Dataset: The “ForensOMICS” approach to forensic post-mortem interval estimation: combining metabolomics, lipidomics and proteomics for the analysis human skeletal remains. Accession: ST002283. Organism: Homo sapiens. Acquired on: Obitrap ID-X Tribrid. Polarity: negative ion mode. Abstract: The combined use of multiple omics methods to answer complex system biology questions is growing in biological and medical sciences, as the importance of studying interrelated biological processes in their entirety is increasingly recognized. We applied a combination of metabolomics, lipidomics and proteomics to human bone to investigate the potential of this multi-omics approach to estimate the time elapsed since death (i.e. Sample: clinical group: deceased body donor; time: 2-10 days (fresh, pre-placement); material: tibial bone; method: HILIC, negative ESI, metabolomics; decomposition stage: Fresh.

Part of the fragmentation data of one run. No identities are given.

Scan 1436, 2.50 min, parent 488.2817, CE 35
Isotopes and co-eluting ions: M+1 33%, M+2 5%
84.009 63
259.242 69
303.231 999
393.947 66

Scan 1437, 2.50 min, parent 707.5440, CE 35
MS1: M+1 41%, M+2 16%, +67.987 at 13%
109.891 82
111.151 78
206.956 80
216.999 86
255.232 79
272.846 91
303.233 999
327.016 83
357.957 89
505.271 78
622.658 85
661.464 177

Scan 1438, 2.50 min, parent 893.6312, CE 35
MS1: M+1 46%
181.123 99
182.863 92
184.012 87
225.112 208
230.209 97
281.247 182
312.194 102
317.903 94
329.231 135
370.270 99
408.110 97
478.831 111
676.398 97
893.630 999

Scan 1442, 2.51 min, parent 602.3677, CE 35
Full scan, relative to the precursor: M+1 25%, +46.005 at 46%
103.048 103
104.138 113
120.935 114
181.952 105
303.231 999
491.473 101
539.649 119

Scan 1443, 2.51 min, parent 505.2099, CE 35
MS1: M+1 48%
80.040 51
112.555 61
154.411 52
173.402 421
173.412 230
207.819 54
267.497 54
341.549 54
441.193 999

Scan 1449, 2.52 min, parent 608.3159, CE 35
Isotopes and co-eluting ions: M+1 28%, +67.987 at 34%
84.116 122
112.985 999
238.107 127
376.179 112
387.780 129

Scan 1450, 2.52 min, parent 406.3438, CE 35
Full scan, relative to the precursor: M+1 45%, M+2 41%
65.909 306
80.964 934
332.268 999
355.687 304
360.256 353
379.936 298

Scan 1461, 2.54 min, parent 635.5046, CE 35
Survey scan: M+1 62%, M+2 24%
112.985 199
127.938 130
186.792 112
201.998 125
212.936 118
223.978 120
233.009 124
294.695 132
303.232 999
396.350 124
405.294 116
542.711 117

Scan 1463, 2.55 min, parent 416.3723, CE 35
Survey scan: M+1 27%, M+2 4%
232.087 804
242.912 901
274.875 854
283.925 999
368.909 738

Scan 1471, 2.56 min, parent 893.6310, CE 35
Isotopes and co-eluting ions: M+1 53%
104.915 64
150.900 98
155.085 90
225.111 121
280.694 109
281.248 141
481.298 233
567.946 107
613.393 234
688.146 116
705.285 110
753.693 130
893.629 999

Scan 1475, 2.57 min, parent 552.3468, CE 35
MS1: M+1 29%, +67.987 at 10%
112.985 999
125.133 33
167.909 34
180.972 76
185.202 36
232.171 35
355.897 33

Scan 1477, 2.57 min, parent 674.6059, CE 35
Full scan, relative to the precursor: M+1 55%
98.892 434
107.132 480
153.152 493
188.883 567
303.232 999
401.121 568
421.447 623
503.504 624
553.902 519

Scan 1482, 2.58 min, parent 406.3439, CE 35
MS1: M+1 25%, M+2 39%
80.965 643
87.936 308
100.011 322
119.936 329
209.962 360
332.268 999

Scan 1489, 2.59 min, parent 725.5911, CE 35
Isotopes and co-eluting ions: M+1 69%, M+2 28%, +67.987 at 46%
114.988 47
148.067 48
182.120 43
255.233 59
279.233 999
293.213 68
332.741 54
472.232 50
580.406 46
658.667 46

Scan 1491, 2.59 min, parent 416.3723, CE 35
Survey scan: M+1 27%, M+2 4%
84.009 981
104.895 943
124.006 999
154.053 920
166.026 901
188.064 852
258.092 899
264.939 876
322.077 965

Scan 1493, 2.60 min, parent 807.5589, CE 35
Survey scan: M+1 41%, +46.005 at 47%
125.096 304
187.096 172
218.203 162
239.236 222
255.231 211
265.233 181
306.076 178
436.281 999
530.167 188
583.900 184
629.519 440
761.418 370
789.548 280
807.563 985

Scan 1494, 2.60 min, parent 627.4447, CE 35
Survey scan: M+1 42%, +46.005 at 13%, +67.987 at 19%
111.081 469
118.081 100
122.098 106
125.096 484
145.086 195
164.884 97
183.901 110
187.096 118
254.917 111
255.232 566
389.216 254
532.003 108
623.548 113
627.445 999

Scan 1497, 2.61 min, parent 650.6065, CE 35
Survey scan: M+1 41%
263.760 35
279.231 999
354.422 37
419.350 40
420.354 34
530.653 34
629.759 31

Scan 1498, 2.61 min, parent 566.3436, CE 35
96.004 44
187.788 48
189.008 46
224.068 91
281.247 999
486.759 53
496.449 47
506.323 924
517.269 51

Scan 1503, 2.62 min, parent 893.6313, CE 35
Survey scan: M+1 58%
95.924 69
119.890 75
135.911 77
147.191 133
225.111 244
281.247 164
481.300 194
893.631 999

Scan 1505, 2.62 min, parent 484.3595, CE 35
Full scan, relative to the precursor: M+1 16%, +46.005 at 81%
111.081 335
112.985 999
128.059 224
212.270 226
255.231 544
268.859 245
387.032 322

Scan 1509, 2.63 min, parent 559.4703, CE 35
112.985 841
186.929 90
217.052 78
226.228 74
279.231 999
324.359 84
405.814 82
504.302 83

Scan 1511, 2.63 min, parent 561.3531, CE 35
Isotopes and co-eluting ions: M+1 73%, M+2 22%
112.985 271
125.096 243
187.096 247
209.948 212
231.273 207
235.137 220
269.002 197
271.228 239
281.247 595
383.121 282
461.274 247
471.917 244
525.377 999

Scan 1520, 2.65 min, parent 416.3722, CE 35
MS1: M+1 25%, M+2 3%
84.008 999
92.982 170
101.854 192
104.917 172
258.986 193
268.855 177
295.773 216

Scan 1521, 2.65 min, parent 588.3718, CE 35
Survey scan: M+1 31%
81.880 807
101.910 717
229.929 878
236.977 904
258.710 836
310.156 878
366.049 999
381.411 910

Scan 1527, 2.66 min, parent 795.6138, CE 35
131.986 63
217.751 84
251.090 77
286.894 76
307.832 80
342.987 75
419.351 999
443.795 85
520.339 82

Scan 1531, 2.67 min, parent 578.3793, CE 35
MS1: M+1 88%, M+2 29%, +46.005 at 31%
96.960 368
100.852 140
152.995 356
283.263 999
302.265 167
306.364 170
364.923 155
382.216 162
473.280 200
578.379 655

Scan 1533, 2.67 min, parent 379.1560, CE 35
74.897 68
83.026 70
88.050 65
116.928 114
121.893 84
146.960 497
174.955 999
181.219 67
242.942 161
302.709 80
379.157 288

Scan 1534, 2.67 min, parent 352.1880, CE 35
62.712 137
65.290 100
77.543 102
91.069 101
116.365 141
147.291 175
147.300 225
147.310 480
147.320 325
147.328 177
173.406 999
183.036 108
224.656 110
228.541 116

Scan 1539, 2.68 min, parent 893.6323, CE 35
100.029 104
101.097 121
139.998 161
152.975 150
227.238 175
335.170 179
396.854 178
409.952 190
893.628 999

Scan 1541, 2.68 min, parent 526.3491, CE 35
78.959 78
125.096 232
126.100 66
168.042 47
187.097 151
188.100 65
243.122 69
244.126 44
261.133 84
262.137 45
281.247 205
282.251 290
377.245 70
466.328 999

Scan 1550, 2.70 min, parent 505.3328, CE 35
69.413 96
71.396 91
85.168 96
86.965 93
98.791 96
109.822 100
113.195 89
122.726 102
173.403 999
173.412 223
181.199 135
434.617 92
505.335 173

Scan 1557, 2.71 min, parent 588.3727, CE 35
94.914 887
113.006 833
301.199 846
460.316 960
506.409 999
569.999 895

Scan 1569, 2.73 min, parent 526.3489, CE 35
78.958 63
120.012 51
125.096 224
126.100 53
173.854 52
187.096 123
188.100 54
207.907 47
262.136 48
281.247 214
282.250 198
466.328 999

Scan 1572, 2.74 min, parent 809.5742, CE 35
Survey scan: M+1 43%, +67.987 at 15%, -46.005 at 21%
95.070 53
125.096 71
137.064 72
157.053 76
158.974 77
163.106 79
187.048 84
201.792 90
220.819 88
277.015 98
809.575 999

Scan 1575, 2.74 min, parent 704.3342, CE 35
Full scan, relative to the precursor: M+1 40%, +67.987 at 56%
112.986 999
150.927 83
173.869 89
221.115 90
221.279 92
244.237 94
447.536 82
539.276 98
688.015 98

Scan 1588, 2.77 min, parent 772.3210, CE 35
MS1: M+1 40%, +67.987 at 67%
100.933 141
112.985 999
113.973 69
115.920 85
158.975 109
180.972 198
219.853 94
248.959 240
273.775 96
296.065 93
462.284 313
594.380 505
704.241 105
726.477 225

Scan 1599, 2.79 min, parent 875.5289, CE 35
96.974 59
102.008 59
111.919 78
130.896 85
145.894 99
151.097 107
184.813 105
300.171 107
408.888 125
436.398 141
548.237 136
615.348 187
875.527 999

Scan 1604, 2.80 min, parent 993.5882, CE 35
135.889 91
192.003 118
261.134 100
277.179 140
283.309 119
283.327 119
368.320 136
395.241 999
486.655 122
814.920 130

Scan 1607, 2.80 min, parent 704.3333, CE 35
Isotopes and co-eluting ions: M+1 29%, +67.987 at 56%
112.986 999
180.973 154
283.264 44

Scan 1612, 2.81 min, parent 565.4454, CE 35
74.984 141
83.002 146
105.061 176
107.121 144
200.064 156
251.812 189
253.216 607
265.017 161
293.211 229
311.221 999
410.327 156
466.414 162
565.445 447

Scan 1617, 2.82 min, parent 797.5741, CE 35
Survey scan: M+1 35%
111.081 149
197.067 42
224.206 40
255.231 168
281.247 48
286.756 54
322.281 41
329.231 59
458.368 47
465.302 349
559.344 53
614.604 49
774.510 56
797.574 999

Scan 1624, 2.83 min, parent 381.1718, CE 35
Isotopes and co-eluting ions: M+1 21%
72.039 21
99.925 110
100.933 92
115.920 46
116.928 337
163.036 23
190.009 26
337.182 40
381.172 999

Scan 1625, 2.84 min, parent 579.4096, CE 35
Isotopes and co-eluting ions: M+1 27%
82.910 83
109.081 79
121.980 90
125.009 86
125.875 82
169.109 84
269.161 349
270.246 83
295.176 420
319.316 85
391.064 93
448.963 88
504.865 90
533.405 999

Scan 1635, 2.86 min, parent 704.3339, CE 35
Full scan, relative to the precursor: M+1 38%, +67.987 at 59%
112.986 999
146.110 35
180.973 100
214.159 35
240.256 35
284.320 34
340.424 42
375.161 36
586.155 47
588.468 41
645.234 36

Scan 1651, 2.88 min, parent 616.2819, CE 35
281.247 80
282.250 66
283.263 198
375.237 150
462.284 99
480.296 999
548.295 60
552.335 32
554.313 69
570.344 659

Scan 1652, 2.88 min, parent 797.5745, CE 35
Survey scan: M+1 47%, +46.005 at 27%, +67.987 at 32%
101.007 111
166.866 177
171.970 186
176.022 181
234.768 183
255.232 270
329.046 298
352.225 212
427.068 208
443.345 243
465.302 460
545.060 220
797.576 999

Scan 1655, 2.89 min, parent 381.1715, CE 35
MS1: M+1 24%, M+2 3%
84.938 51
99.925 151
100.933 90
115.920 44
116.928 426
337.182 35
351.161 16
369.171 18
381.172 999

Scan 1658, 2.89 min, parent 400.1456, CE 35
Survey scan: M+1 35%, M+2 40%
99.925 146
113.849 131
118.899 172
215.109 126
220.002 118
330.784 118
400.146 999

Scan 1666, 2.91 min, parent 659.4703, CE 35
227.200 89
375.237 87
376.239 145
462.283 41
463.286 104
480.295 349
481.297 999
613.393 794

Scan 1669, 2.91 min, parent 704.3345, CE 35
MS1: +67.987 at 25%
90.013 219
92.099 237
93.868 238
112.986 999
143.811 240
146.873 208
194.046 241
235.780 282
494.943 304
648.379 242

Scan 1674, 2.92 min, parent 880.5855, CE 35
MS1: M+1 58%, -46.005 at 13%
137.981 39
147.157 37
211.133 61
220.140 45
280.168 47
283.262 228
298.681 51
322.212 47
329.231 361
720.557 53
820.567 999

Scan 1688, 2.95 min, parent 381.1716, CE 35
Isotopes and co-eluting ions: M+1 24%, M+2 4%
66.900 15
84.938 41
99.925 162
100.933 71
115.920 77
116.928 460
127.046 18
135.135 19
176.899 25
244.887 28
337.182 23
369.173 25
381.172 999

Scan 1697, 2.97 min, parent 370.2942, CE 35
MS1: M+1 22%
62.046 753
75.024 758
99.997 837
104.882 801
137.986 742
155.106 824
158.873 940
226.073 857
344.081 877
344.222 817
349.737 999

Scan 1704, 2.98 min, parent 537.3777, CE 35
72.993 816
78.041 350
100.933 355
112.985 348
196.160 301
356.429 314
359.097 634
459.326 407
476.470 313
487.596 298
491.190 631
537.375 999

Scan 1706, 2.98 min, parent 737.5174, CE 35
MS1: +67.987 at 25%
125.097 871
161.105 544
198.177 493
221.153 917
223.755 530
228.188 560
255.231 685
281.247 999
300.011 600
365.368 610
424.301 565
617.022 637
644.209 608
679.478 970

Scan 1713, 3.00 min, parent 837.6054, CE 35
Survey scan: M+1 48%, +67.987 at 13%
125.096 103
170.010 40
187.097 46
261.133 40
281.247 148
329.231 66
521.026 35
525.377 55
560.462 36
595.039 34
613.086 42
634.650 38
754.654 46
837.605 999

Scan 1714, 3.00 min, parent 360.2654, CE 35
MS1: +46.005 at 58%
62.973 938
105.029 999
121.853 799
157.022 929
157.804 819
174.956 798
247.075 838
275.050 872

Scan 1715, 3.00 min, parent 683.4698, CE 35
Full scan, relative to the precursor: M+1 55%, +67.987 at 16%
84.994 108
93.101 89
100.933 155
115.920 134
158.975 112
169.061 101
253.215 287
312.302 100
456.880 125
475.952 101
505.318 999
609.022 108
637.414 458

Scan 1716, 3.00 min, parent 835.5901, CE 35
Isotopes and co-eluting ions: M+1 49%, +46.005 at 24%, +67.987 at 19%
125.096 205
171.102 77
195.847 82
228.818 81
255.232 161
273.998 72
281.246 209
295.225 94
311.222 104
376.135 86
423.410 112
450.721 105
775.528 586
835.590 999

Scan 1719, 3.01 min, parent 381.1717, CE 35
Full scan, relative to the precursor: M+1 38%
101.113 150
107.962 141
116.928 363
179.134 152
193.909 150
244.885 224
260.743 157
363.060 169
381.172 999

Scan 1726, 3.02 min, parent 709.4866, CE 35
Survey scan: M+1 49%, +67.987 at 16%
170.834 999
349.877 940
428.962 995
501.229 890

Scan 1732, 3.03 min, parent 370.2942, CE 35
68.995 546
100.968 315
112.985 999
141.095 330
197.787 395
200.011 326
294.205 311

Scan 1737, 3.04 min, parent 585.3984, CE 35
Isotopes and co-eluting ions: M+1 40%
322.343 802
356.183 999
404.247 895
416.014 853
418.289 765

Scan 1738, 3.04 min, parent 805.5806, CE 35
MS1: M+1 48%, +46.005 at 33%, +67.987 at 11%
96.066 53
102.947 55
106.090 55
108.048 54
123.891 75
134.942 67
158.975 94
204.885 93
206.935 82
274.786 103
571.971 95
627.518 648
759.613 223
805.578 999

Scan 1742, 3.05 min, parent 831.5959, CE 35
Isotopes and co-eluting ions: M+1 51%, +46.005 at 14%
135.006 59
140.069 68
151.949 66
161.096 98
179.106 94
197.097 67
197.118 117
225.903 68
252.772 74
297.243 107
321.083 76
346.361 82
566.429 74
831.595 999

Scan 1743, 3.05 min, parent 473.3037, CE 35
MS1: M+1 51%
80.008 36
118.996 29
193.104 31
214.771 35
395.980 36
473.304 999

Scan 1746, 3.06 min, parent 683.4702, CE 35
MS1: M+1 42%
112.985 880
155.946 559
158.848 529
158.975 638
184.981 535
202.894 584
253.215 889
345.951 634
507.319 999

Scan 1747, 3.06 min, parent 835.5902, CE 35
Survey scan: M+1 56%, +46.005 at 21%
125.096 208
255.232 165
256.235 99
281.247 134
311.221 141
312.224 118
375.392 99
431.708 100
459.968 101
508.354 113
532.487 112
774.522 106
775.528 999
835.590 649

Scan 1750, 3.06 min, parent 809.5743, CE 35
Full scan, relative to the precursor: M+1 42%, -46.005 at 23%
97.954 65
99.016 62
102.122 65
125.096 225
189.168 120
255.231 269
348.775 132
466.193 130
497.303 118
786.549 132
794.915 136
809.577 999

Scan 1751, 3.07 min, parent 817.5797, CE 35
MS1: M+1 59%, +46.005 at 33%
125.096 257
216.038 123
281.248 167
295.226 158
323.345 137
380.334 181
394.450 138
415.943 156
492.510 148
512.215 140
729.410 130
817.579 999

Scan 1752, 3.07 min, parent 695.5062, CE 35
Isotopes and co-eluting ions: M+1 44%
125.096 999
157.206 816
176.950 677
221.131 663
272.768 923
316.734 639
458.494 701
476.694 698
534.252 881
695.505 941

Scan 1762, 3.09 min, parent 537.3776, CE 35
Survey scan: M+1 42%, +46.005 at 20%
72.993 999
102.923 207
114.854 204
129.055 220
179.186 286
225.999 346
226.997 288
414.862 240
459.325 646
491.192 350
491.314 497
537.378 892

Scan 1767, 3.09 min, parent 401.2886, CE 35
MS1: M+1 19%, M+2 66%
90.021 858
104.108 909
140.924 983
185.146 936
197.238 943
231.955 999
234.115 961

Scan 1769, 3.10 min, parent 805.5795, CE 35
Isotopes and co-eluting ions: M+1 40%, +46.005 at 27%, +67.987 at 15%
102.984 45
114.025 54
142.027 62
186.801 73
196.154 66
245.776 73
353.346 79
358.039 92
524.977 83
627.517 551
759.614 211
805.578 999

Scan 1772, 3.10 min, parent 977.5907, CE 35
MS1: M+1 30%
144.874 139
148.142 125
162.193 135
173.893 166
177.947 138
196.999 147
245.957 183
385.313 201
646.847 164
650.190 164
655.418 999
697.991 175

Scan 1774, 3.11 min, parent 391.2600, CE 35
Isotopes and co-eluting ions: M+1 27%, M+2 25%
159.877 116
186.928 999
254.915 863
340.361 141

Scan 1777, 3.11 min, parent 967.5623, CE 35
149.814 375
190.789 493
226.062 457
356.080 482
609.553 500
624.481 507
655.418 999

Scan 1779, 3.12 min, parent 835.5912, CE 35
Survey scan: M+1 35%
125.096 329
195.248 76
205.862 89
224.748 90
255.233 123
281.246 102
424.355 101
556.688 96
658.581 111
699.557 121
774.523 97
775.529 681
789.250 107
835.590 999

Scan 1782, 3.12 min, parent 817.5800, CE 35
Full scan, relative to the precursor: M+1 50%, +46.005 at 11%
105.112 87
125.096 236
141.883 83
154.033 94
167.912 107
281.247 248
525.377 127
553.335 130
799.570 134
817.580 999

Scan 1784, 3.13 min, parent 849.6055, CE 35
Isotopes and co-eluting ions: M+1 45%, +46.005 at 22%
103.060 58
105.853 81
115.894 75
255.232 214
295.226 116
319.056 110
401.685 123
403.898 108
454.353 94
483.008 105
511.871 96
653.712 115
682.830 109
849.605 999

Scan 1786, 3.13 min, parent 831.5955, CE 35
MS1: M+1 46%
179.107 74
197.117 167
253.216 88
255.232 178
281.246 87
295.226 82
412.867 75
426.968 79
454.343 74
582.259 81
593.710 73
749.283 104
804.989 79
831.594 999

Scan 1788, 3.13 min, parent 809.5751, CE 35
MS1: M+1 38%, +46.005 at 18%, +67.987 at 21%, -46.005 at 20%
99.867 69
125.097 81
132.005 72
143.055 79
156.894 93
160.937 96
255.231 185
397.776 100
440.874 125
476.558 111
677.069 108
685.915 109
763.423 150
809.581 999

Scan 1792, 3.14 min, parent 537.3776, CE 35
81.036 121
112.985 266
371.991 130
459.325 999
537.377 163

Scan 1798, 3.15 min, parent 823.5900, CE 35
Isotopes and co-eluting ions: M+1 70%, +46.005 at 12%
99.090 85
100.933 176
107.998 89
115.920 90
150.156 113
154.028 116
231.095 131
255.231 198
628.942 151
823.594 999

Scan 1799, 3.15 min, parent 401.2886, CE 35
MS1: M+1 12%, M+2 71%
90.012 759
112.985 999
220.938 717
312.727 671
356.688 760

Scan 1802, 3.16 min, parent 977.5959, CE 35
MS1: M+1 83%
103.081 135
157.079 162
163.895 168
287.838 195
412.206 190
532.496 206
537.186 212
655.420 999
718.852 242
929.681 245

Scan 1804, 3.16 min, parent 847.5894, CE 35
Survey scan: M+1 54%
197.116 182
221.283 163
275.824 198
277.218 189
327.812 169
328.406 153
342.855 183
366.084 199
408.349 182
412.138 168
765.030 218
847.591 999

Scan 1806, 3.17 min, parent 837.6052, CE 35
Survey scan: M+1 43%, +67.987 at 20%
116.144 47
128.898 54
137.868 56
188.944 61
255.231 105
264.234 75
274.978 71
276.329 71
281.247 86
303.988 72
349.652 91
471.235 79
609.657 94
837.605 999

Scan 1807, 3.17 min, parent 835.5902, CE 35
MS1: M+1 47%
125.096 148
194.175 117
211.198 114
255.231 304
281.247 220
325.233 134
343.322 135
346.220 116
734.817 128
748.116 136
775.528 488
809.777 133
817.579 139
835.591 999

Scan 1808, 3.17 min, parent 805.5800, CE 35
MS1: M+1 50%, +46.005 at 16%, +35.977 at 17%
117.092 73
123.951 90
149.039 84
207.859 105
237.824 97
299.753 105
380.389 113
605.239 120
627.518 587
759.614 439
805.579 999
